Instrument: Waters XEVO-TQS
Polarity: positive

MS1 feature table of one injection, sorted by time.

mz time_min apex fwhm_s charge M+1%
251.515 5.62 1.0e7 8 - -
251.643 5.62 9.4e6 8 - -
266.563 5.62 9.3e6 12 - -
193.947 5.62 8.0e6 29 - -
193.691 5.62 7.9e6 12 - -
272.070 5.62 7.9e6 10 - -
234.482 5.62 7.3e6 10 - -
194.139 5.62 7.1e6 35 - -
193.883 5.62 6.3e6 61 - -
194.267 5.62 6.1e6 57 - -
234.162 5.66 2.1e7 94 - -
266.051 5.66 1.6e7 10 - -
265.987 5.66 1.5e7 10 - -
266.243 5.66 1.5e7 14 - -
265.923 5.66 1.4e7 10 - -
265.603 5.66 1.4e7 10 - -
265.731 5.66 1.2e7 16 - -
265.667 5.66 1.1e7 12 - -
265.795 5.66 1.1e7 16 - -
234.418 5.66 1.0e7 86 - -
74.254 5.66 8.2e6 67 - -
272.134 5.66 8.1e6 14 - -
194.011 5.66 7.6e6 37 - -
194.331 5.66 7.4e6 45 - -
194.203 5.66 7.1e6 33 - -
235.314 5.66 6.4e6 57 - -
227.438 5.66 6.3e6 12 - -
118.124 5.66 5.5e6 14 - -
264.770 5.69 1.9e7 6 - -
264.706 5.69 1.4e7 8 - -
265.539 5.69 1.1e7 12 - -
293.393 5.69 1.0e7 53 - -
292.817 5.69 9.4e6 71 - -
182.164 5.69 8.4e6 84 - -
182.228 5.69 5.7e6 98 - -
118.188 5.69 5.6e6 12 - -
227.182 5.69 4.9e6 20 - -
352.238 5.69 4.8e6 14 - -
293.009 5.73 1.3e7 53 - -
292.881 5.73 1.1e7 51 - -
178.001 5.73 8.2e6 92 - -
149.248 5.73 7.7e6 16 - -
237.748 5.73 7.4e6 75 - -
217.064 5.73 6.5e6 35 - -
182.484 5.73 4.9e6 29 - -
310.810 5.73 4.5e6 14 - -
293.073 5.76 1.3e7 59 - -
292.753 5.76 1.0e7 53 - -
293.521 5.76 9.3e6 45 - -
148.991 5.76 8.6e6 12 - -
217.000 5.76 6.1e6 35 - -
216.744 5.76 5.9e6 16 - -
271.046 5.76 5.3e6 14 - -
217.384 5.76 4.9e6 29 - -
293.329 5.79 1.2e7 45 - -
293.585 5.79 1.1e7 27 - -
74.318 5.79 7.2e6 80 - -
171.469 5.79 6.1e6 27 - -
308.953 5.83 2.5e7 8 - -
309.017 5.83 2.4e7 8 - -
309.273 5.83 2.3e7 8 - -
308.889 5.83 2.2e7 8 - -
309.145 5.83 2.2e7 8 - -
309.337 5.83 2.1e7 8 - -
309.209 5.83 2.1e7 10 - -
308.825 5.83 2.0e7 8 - -
309.081 5.83 1.9e7 8 - -
308.697 5.83 1.8e7 8 - -
309.530 5.83 1.7e7 8 - -
308.633 5.83 1.6e7 8 - -
308.761 5.83 1.6e7 10 - -
309.401 5.83 1.5e7 12 - -
309.465 5.83 1.4e7 12 - -
309.594 5.83 1.4e7 10 - -
293.265 5.83 1.3e7 63 - -
73.998 5.83 8.6e6 75 - -
74.190 5.83 8.1e6 69 - -
292.689 5.83 7.8e6 80 - -
100.256 5.86 1.1e7 73 - -
74.126 5.86 8.4e6 88 - -
237.940 5.86 7.1e6 35 - -
217.192 5.86 5.9e6 24 - -
56.001 5.86 5.7e6 29 - -
88.023 5.86 4.8e6 24 - -
172.238 5.90 1.7e7 8 - -
99.999 5.90 1.5e7 57 - -
171.918 5.90 1.5e7 10 - -
172.174 5.90 1.5e7 8 - -
171.854 5.90 1.4e7 6 - -
172.110 5.90 1.4e7 10 - -
99.935 5.90 1.4e7 75 - -
172.302 5.90 1.3e7 8 - -
172.046 5.90 1.3e7 8 - -
171.982 5.90 1.2e7 12 - -
100.128 5.90 1.2e7 80 - -
99.743 5.90 1.1e7 61 - -
171.725 5.90 1.0e7 18 - -
100.384 5.90 8.8e6 69 - -
171.597 5.90 6.4e6 18 - -
171.213 5.90 5.9e6 33 - -
171.661 5.90 5.8e6 18 - -
216.872 5.90 5.6e6 14 - -
171.341 5.90 5.1e6 41 - -
329.187 5.93 1.7e7 8 - -
329.315 5.93 1.6e7 8 - -
329.059 5.93 1.5e7 14 - -
329.443 5.93 1.5e7 8 - -
328.995 5.93 1.4e7 8 - -
329.123 5.93 1.3e7 16 - -
100.192 5.93 1.3e7 55 - -
329.571 5.93 1.3e7 8 - -
328.803 5.93 1.3e7 8 - -
329.251 5.93 1.2e7 10 - -
328.867 5.93 1.2e7 8 - -
328.931 5.93 1.1e7 8 - -
73.934 5.93 9.2e6 73 - -
328.739 5.93 8.7e6 10 - -
178.193 5.93 8.6e6 108 - -
178.321 5.93 7.7e6 112 - -
178.129 5.93 7.6e6 73 - -
87.959 5.93 4.5e6 16 - -
146.238 5.96 1.1e7 84 - -
146.174 5.96 9.6e6 100 - -
178.065 5.96 9.0e6 73 - -
177.873 5.96 7.6e6 94 - -
297.299 5.96 5.8e6 18 - -
252.220 5.96 5.3e6 14 - -
252.092 5.96 5.3e6 10 - -
73.613 5.96 5.3e6 12 - -
221.867 5.96 4.2e6 16 - -
214.054 6.00 1.6e7 8 - -
214.183 6.00 1.5e7 8 - -
214.311 6.00 1.5e7 8 - -
214.375 6.00 1.4e7 8 - -
147.519 6.00 1.1e7 82 - -
145.597 6.00 8.9e6 94 - -
217.128 6.00 7.8e6 27 - -
144.252 6.00 7.4e6 100 - -
73.677 6.00 6.9e6 27 - -
99.551 6.00 6.0e6 22 - -
56.193 6.00 5.8e6 33 - -
219.049 6.00 5.6e6 14 - -
217.256 6.00 5.5e6 31 - -
226.926 6.00 5.4e6 20 - -
147.839 6.00 5.1e6 33 - -
148.159 6.00 4.5e6 10 - -
148.095 6.00 4.3e6 27 - -
213.990 6.03 1.3e7 8 - -
102.049 6.03 6.3e6 12 - -
281.227 6.03 5.5e6 14 - -
147.775 6.03 5.1e6 20 - -
122.799 6.03 4.8e6 10 - -
122.863 6.03 4.4e6 22 - -
177.937 6.07 7.8e6 122 - -
182.356 6.07 6.7e6 33 - -
55.937 6.07 6.4e6 35 - -
147.583 6.07 5.7e6 27 - -
182.548 6.07 5.7e6 22 - -
361.971 6.07 3.9e6 10 - -
459.870 6.10 2.5e7 8 - -
460.766 6.10 1.6e7 8 - -
99.615 6.10 6.5e6 37 - -
55.873 6.10 5.3e6 27 - -
460.254 6.13 2.5e7 8 - -
459.934 6.13 2.4e7 8 - -
460.190 6.13 2.3e7 8 - -
460.062 6.13 2.3e7 10 - -
459.998 6.13 2.2e7 8 - -
460.126 6.13 2.1e7 8 - -
460.382 6.13 2.1e7 8 - -
459.806 6.13 2.1e7 8 - -
147.454 6.13 1.8e7 112 - -
460.318 6.13 1.8e7 8 - -
361.523 6.13 1.7e7 22 - -
460.510 6.13 1.6e7 8 - -
459.742 6.13 1.6e7 8 - -
99.871 6.13 1.3e7 63 - -
361.587 6.13 9.5e6 24 - -
361.651 6.13 8.1e6 20 - -
102.113 6.13 6.8e6 22 - -
101.921 6.13 6.6e6 16 - -
361.779 6.13 6.5e6 14 - -
182.292 6.13 6.4e6 88 - -
102.177 6.13 6.1e6 16 - -
460.446 6.17 1.7e7 8 - -
145.725 6.17 1.0e7 90 - -
360.306 6.17 9.9e6 10 - -
100.320 6.17 9.8e6 65 - -
359.730 6.17 9.4e6 22 - -
359.858 6.17 9.2e6 20 - -
145.853 6.17 9.2e6 104 - -
359.666 6.17 8.6e6 18 - -
359.794 6.17 7.4e6 22 - -
138.425 6.17 7.3e6 22 - -
359.922 6.17 7.3e6 22 - -
144.381 6.20 2.5e7 106 - -
97.822 6.20 1.7e7 14 - -
359.602 6.20 1.5e7 20 - -
343.146 6.24 4.6e7 6 - -
524.856 6.27 1.1e8 8 - -
447.641 6.30 1.1e8 6 - -
490.922 6.30 1.1e8 8 - -
789.587 6.30 1.1e8 6 - -
513.907 6.30 1.0e8 8 - -
833.697 6.30 1.0e8 8 - -
447.833 6.30 1.0e8 6 - -
789.715 6.30 1.0e8 6 - -
490.858 6.30 1.0e8 8 - -
745.861 6.30 1.0e8 6 - -
833.761 6.30 9.8e7 8 - -
746.181 6.30 9.8e7 6 - -
492.011 6.30 9.8e7 8 - -
447.064 6.30 9.7e7 6 - -
789.779 6.30 9.6e7 6 - -
834.017 6.30 9.6e7 8 - -
447.128 6.30 9.3e7 6 - -
469.986 6.30 9.2e7 6 - -
790.035 6.30 9.1e7 6 - -
447.897 6.30 9.0e7 6 - -
833.825 6.30 9.0e7 8 - -
834.081 6.30 8.4e7 8 - -
831.840 6.30 8.4e7 8 - -
789.907 6.30 8.2e7 6 - -
470.050 6.30 8.0e7 6 - -
446.936 6.30 8.0e7 6 - -
535.868 6.30 7.9e7 10 - -
490.794 6.30 7.9e7 8 - -
446.872 6.30 7.4e7 6 - -
492.267 6.30 6.4e7 8 - -
446.808 6.30 5.9e7 8 - -
474.084 6.34 1.0e8 12 - -
535.484 6.34 1.0e8 10 - -
535.548 6.34 1.0e8 8 - -
535.356 6.34 1.0e8 8 - -
474.276 6.34 1.0e8 14 - -
473.956 6.34 9.8e7 14 - -
474.020 6.34 9.7e7 14 - -
474.148 6.34 9.7e7 14 - -
535.612 6.34 9.6e7 8 - -
474.212 6.34 9.4e7 16 - -
474.404 6.34 9.3e7 12 - -
535.804 6.34 9.2e7 8 - -
474.340 6.34 9.2e7 16 - -
512.947 6.34 9.2e7 8 - -
473.892 6.34 9.0e7 14 - -
535.292 6.34 8.9e7 8 - -
535.740 6.34 8.8e7 8 - -
535.676 6.34 8.3e7 8 - -
474.724 6.34 8.1e7 14 - -
492.331 6.34 6.3e7 8 - -
473.699 6.34 5.9e7 14 - -
139.129 6.37 8.0e7 22 - -
138.873 6.37 7.8e7 24 - -
138.937 6.37 7.7e7 24 - -
139.065 6.37 7.4e7 27 - -
138.809 6.37 7.3e7 24 - -
138.745 6.37 6.7e7 24 - -
139.257 6.37 6.4e7 24 - -
139.321 6.37 6.3e7 22 - -
207.843 6.37 5.8e7 16 - -
138.681 6.37 5.5e7 35 - -
139.449 6.37 3.8e7 18 - -
166.602 6.41 1.1e8 33 - -
167.371 6.41 1.0e8 33 - -
167.435 6.41 8.1e7 20 - -
139.001 6.41 7.8e7 35 - -
139.193 6.41 6.7e7 24 - -
208.227 6.41 6.2e7 16 - -
167.499 6.41 6.1e7 16 - -
207.971 6.41 6.1e7 16 - -
166.474 6.41 6.0e7 29 - -
207.907 6.41 6.0e7 16 - -
208.035 6.41 6.0e7 16 - -
208.163 6.41 6.0e7 16 - -
208.291 6.41 5.9e7 16 - -
207.779 6.41 5.7e7 16 - -
138.617 6.41 5.3e7 33 - -
208.355 6.41 5.2e7 16 - -
139.385 6.41 5.2e7 20 - -
207.715 6.41 5.1e7 16 - -
208.419 6.41 4.9e7 16 - -
138.553 6.41 4.5e7 24 - -
207.587 6.41 3.7e7 8 - -
167.563 6.41 3.7e7 8 - -
279.626 6.41 3.4e7 33 - -
166.410 6.41 2.8e7 10 - -
146.558 6.44 1.0e8 16 - -
147.326 6.44 9.9e7 20 - -
166.538 6.44 9.7e7 20 - -
146.494 6.44 9.1e7 14 - -
145.469 6.44 8.8e7 18 - -
147.390 6.44 8.3e7 18 - -
144.381 6.44 7.5e7 10 - -
208.099 6.44 7.0e7 16 - -
146.430 6.44 5.9e7 10 - -
147.454 6.44 4.6e7 10 - -
207.651 6.44 4.4e7 18 - -
144.316 6.44 3.9e7 8 - -
145.533 6.44 3.5e7 10 - -
146.366 6.44 3.3e7 10 - -
146.302 6.44 3.0e7 10 - -
146.110 6.44 2.5e7 8 - -
145.661 6.44 2.3e7 8 - -
145.982 6.44 2.3e7 10 - -
145.918 6.44 2.3e7 8 - -
146.046 6.44 2.1e7 12 - -
146.174 6.44 2.0e7 10 - -
98.014 6.44 2.0e7 22 - -
98.078 6.44 1.9e7 22 - -
279.818 6.44 1.9e7 31 - -
145.725 6.44 1.8e7 8 - -
97.694 6.44 1.8e7 29 - -
279.882 6.44 1.5e7 31 - -
100.128 6.44 1.5e7 31 - -
97.950 6.47 2.2e7 20 - -
255.998 6.47 2.1e7 22 - -
255.742 6.47 2.1e7 20 - -
97.886 6.47 2.0e7 24 - -
97.758 6.47 2.0e7 24 - -
255.870 6.47 1.9e7 24 - -
126.385 6.47 1.7e7 18 - -
98.206 6.47 1.5e7 20 - -
97.630 6.47 1.5e7 16 - -
97.566 6.47 1.4e7 8 - -
125.937 6.51 4.3e7 31 - -
126.065 6.51 4.3e7 33 - -
125.873 6.51 4.1e7 20 - -
126.193 6.51 4.1e7 18 - -
126.001 6.51 4.1e7 29 - -
125.809 6.51 3.9e7 33 - -
125.745 6.51 3.8e7 20 - -
126.129 6.51 3.7e7 33 - -
126.257 6.51 3.4e7 31 - -
125.681 6.51 3.2e7 20 - -
125.616 6.51 3.2e7 22 - -
125.552 6.51 2.8e7 20 - -
126.321 6.51 2.6e7 20 - -
256.062 6.51 2.5e7 18 - -
278.538 6.51 2.3e7 31 - -
255.678 6.51 2.2e7 24 - -
255.806 6.51 2.2e7 20 - -
255.934 6.51 2.2e7 22 - -
125.488 6.51 2.0e7 20 - -
256.190 6.51 2.0e7 18 - -
256.254 6.51 2.0e7 20 - -
256.126 6.51 1.8e7 20 - -
255.614 6.51 1.7e7 12 - -
255.549 6.51 1.7e7 16 - -
256.318 6.51 1.7e7 10 - -
488.041 6.54 1.1e8 10 - -
488.169 6.54 1.0e8 10 - -
488.105 6.54 1.0e8 10 - -
488.233 6.54 9.9e7 10 - -
487.977 6.54 9.7e7 10 - -
487.913 6.54 9.2e7 10 - -
487.849 6.54 8.9e7 10 - -
487.785 6.54 8.5e7 10 - -
488.361 6.54 8.4e7 10 - -
488.425 6.54 8.2e7 10 - -
488.489 6.54 7.8e7 10 - -
487.721 6.54 7.1e7 10 - -
488.553 6.54 7.1e7 10 - -
488.746 6.54 7.0e7 10 - -
488.617 6.54 6.8e7 10 - -
488.682 6.54 6.2e7 12 - -
488.810 6.54 5.4e7 10 - -
488.874 6.54 4.6e7 12 - -
487.657 6.54 4.4e7 10 - -
489.002 6.54 4.1e7 10 - -
446.744 6.54 2.5e7 10 - -
488.297 6.58 9.0e7 10 - -
488.938 6.58 3.9e7 10 - -
214.054 6.58 3.9e7 8 - -
296.851 6.61 9.9e7 8 - -
296.787 6.61 9.8e7 8 - -
296.979 6.61 9.8e7 8 - -
297.235 6.61 9.4e7 6 - -
296.723 6.61 8.6e7 8 - -
297.299 6.61 8.5e7 10 - -
296.659 6.61 8.2e7 8 - -
297.363 6.61 8.0e7 12 - -
297.427 6.61 6.7e7 10 - -
296.595 6.61 6.5e7 8 - -
147.519 6.61 3.6e7 18 - -
656.359 6.64 1.0e8 18 - -
297.043 6.64 1.0e8 8 - -
655.911 6.64 1.0e8 22 - -
297.107 6.64 9.7e7 8 - -
296.915 6.64 9.7e7 8 - -
297.171 6.64 9.0e7 8 - -
657.832 6.64 8.8e7 18 - -
656.295 6.64 8.7e7 16 - -
656.039 6.64 8.0e7 22 - -
656.103 6.64 7.7e7 18 - -
656.167 6.64 7.7e7 16 - -
658.728 6.64 7.6e7 14 - -
656.231 6.64 7.5e7 22 - -
657.896 6.64 7.4e7 18 - -
658.472 6.64 6.3e7 16 - -
658.152 6.64 5.1e7 18 - -
